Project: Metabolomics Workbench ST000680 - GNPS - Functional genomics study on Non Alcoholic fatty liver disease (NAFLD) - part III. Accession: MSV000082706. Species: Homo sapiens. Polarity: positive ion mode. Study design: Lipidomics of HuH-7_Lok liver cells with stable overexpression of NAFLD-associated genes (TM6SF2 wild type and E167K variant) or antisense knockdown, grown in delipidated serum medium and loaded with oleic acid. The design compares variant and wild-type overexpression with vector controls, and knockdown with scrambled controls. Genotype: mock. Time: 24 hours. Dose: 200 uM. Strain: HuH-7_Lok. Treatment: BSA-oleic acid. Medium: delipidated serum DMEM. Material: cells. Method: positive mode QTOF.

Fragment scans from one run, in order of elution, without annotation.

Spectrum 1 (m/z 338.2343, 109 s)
59.062:100
60.064:13
60.086:22
101.061:7
151.096:8
152.103:8
153.101:14
211.116:5
211.143:5
238.175:5
255.157:6
279.089:6
279.169:6
280.096:10
296.192:9
303.267:6
321.171:5
321.255:6
321.284:15
321.301:10

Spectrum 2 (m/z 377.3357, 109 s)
59.063:39
217.048:14
256.966:100
257.009:5
261.045:15
298.880:10
317.009:5

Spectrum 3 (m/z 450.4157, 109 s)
59.064:9
88.113:79
127.113:4
147.081:5
282.282:6
283.271:6
392.253:3
433.146:13
433.165:8
433.199:11
433.241:23
433.275:17
433.337:4
450.415:100

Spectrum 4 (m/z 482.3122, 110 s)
141.163:5
175.132:5
185.191:13
220.125:7
229.214:8
235.147:23
237.161:5
273.240:19
281.109:5
331.146:10
331.286:13
339.288:6
341.295:19
464.299:10
465.214:18
465.377:100
482.319:57

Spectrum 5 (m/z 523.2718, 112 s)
59.063:14
104.107:5
105.106:1
125.000:2
184.073:27
185.077:8
235.146:1
505.346:17
523.270:100

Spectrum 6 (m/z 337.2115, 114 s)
59.063:100
89.061:10
151.096:30
152.098:14
279.091:5
320.289:35
337.213:61

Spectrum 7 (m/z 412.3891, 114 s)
59.063:34
88.115:2
394.307:2
395.232:2
395.263:2
395.392:2
412.391:100

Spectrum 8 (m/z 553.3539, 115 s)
88.114:5
89.113:2
122.071:12
371.223:1
432.295:20
493.308:1
553.353:100

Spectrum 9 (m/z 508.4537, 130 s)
88.113:18
147.022:5
321.030:10
322.031:22
323.032:10
377.088:5
378.093:22
378.105:4
379.099:50
434.148:4
435.155:28
435.178:12
491.221:100
491.299:6
508.456:69

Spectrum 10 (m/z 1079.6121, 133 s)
119.085:6
397.198:8
398.205:4
531.274:100
532.277:98
548.300:43
549.302:42

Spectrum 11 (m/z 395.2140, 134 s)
89.061:15
133.085:13
134.090:6
195.122:81
196.126:46
295.189:7
313.165:4
378.329:100

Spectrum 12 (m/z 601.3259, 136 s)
59.063:1
71.063:15
133.087:1
301.138:1
323.269:1
345.210:5
366.193:1
415.264:1
416.264:1
541.186:1
583.296:2
583.403:1
601.326:100

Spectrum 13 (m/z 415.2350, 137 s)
119.087:5
295.194:100
355.216:35
355.259:4

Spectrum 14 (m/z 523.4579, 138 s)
59.063:4
184.068:1
322.311:15
429.274:1
463.288:1
491.429:3
491.443:1
506.374:1
521.788:2
523.453:100

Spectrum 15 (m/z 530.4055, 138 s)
122.071:100
123.076:29
126.037:10
171.180:4
274.274:24
339.281:7
341.292:7
383.232:4
408.293:34
409.297:95
471.307:24
495.384:21

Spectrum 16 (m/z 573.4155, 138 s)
261.042:3
295.174:1
317.188:6
453.182:24
454.191:1
471.222:1
513.115:1
513.259:1
538.362:1
573.418:100

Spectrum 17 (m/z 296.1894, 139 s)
149.023:100
205.085:19
279.160:21

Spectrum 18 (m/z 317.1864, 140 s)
59.062:6
88.116:3
98.974:2
128.066:2
138.137:3
233.146:2
256.962:16
257.267:5
259.145:2
299.247:2
299.312:21
317.183:100

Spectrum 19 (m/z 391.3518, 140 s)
149.023:100
167.034:14
279.160:8

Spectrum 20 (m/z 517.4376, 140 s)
59.063:26
122.067:12
235.147:4
239.094:1
239.158:4
301.143:2
345.198:8
353.170:7
369.168:10
388.267:2
396.285:13
405.139:2
413.174:4
434.261:5
457.172:7
457.252:6
457.340:2
459.196:4
461.194:10
500.303:4
517.443:100

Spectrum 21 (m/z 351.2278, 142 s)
84.083:1
89.062:4
127.088:3
133.088:3
151.097:15
152.100:6
155.089:1
197.121:5
208.099:1
267.143:1
310.165:1
334.272:1
334.303:17
334.328:1
351.227:100

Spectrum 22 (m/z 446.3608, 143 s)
179.151:4
191.181:6
217.197:6
247.160:5
345.209:78
365.322:16
383.327:92
405.227:4
411.325:100
429.305:7
429.319:4
446.358:90

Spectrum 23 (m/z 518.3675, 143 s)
122.072:10
159.066:72
227.129:12
238.163:12
245.140:30
265.144:11
279.158:26
313.265:16
313.282:19
325.174:17
335.195:8
349.280:11
381.302:100
433.157:30
441.304:10
441.326:39
459.194:23
469.344:27
483.364:20
483.384:29
501.203:10
501.348:24

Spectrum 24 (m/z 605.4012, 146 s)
301.141:14
327.226:26
545.145:1
605.396:100

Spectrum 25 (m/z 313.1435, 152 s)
81.069:5
91.055:84
95.089:6
149.023:100
193.102:14
205.084:24
212.122:6
277.216:5
281.243:9
281.257:9
296.230:7
313.143:64

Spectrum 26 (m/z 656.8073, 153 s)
525.181:5
527.186:9
581.242:20
582.248:9
583.247:36
637.303:59
639.310:100
640.307:13
654.332:10
656.807:20

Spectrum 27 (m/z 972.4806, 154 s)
581.242:20
637.303:100
638.310:13
654.330:38
972.481:25

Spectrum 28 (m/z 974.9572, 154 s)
581.240:17
637.305:100
638.307:14
639.311:6
654.331:21
659.285:73
660.294:4
966.447:4
974.958:70

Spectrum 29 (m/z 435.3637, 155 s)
59.061:10
83.087:9
133.089:45
195.121:5
217.057:5
239.145:66
239.156:38
250.074:16
375.242:44
377.131:25
382.331:19
399.319:46
417.312:7
418.328:70
435.362:100

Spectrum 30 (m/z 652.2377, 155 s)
184.073:16
322.235:4
579.237:20
635.282:100
637.308:11
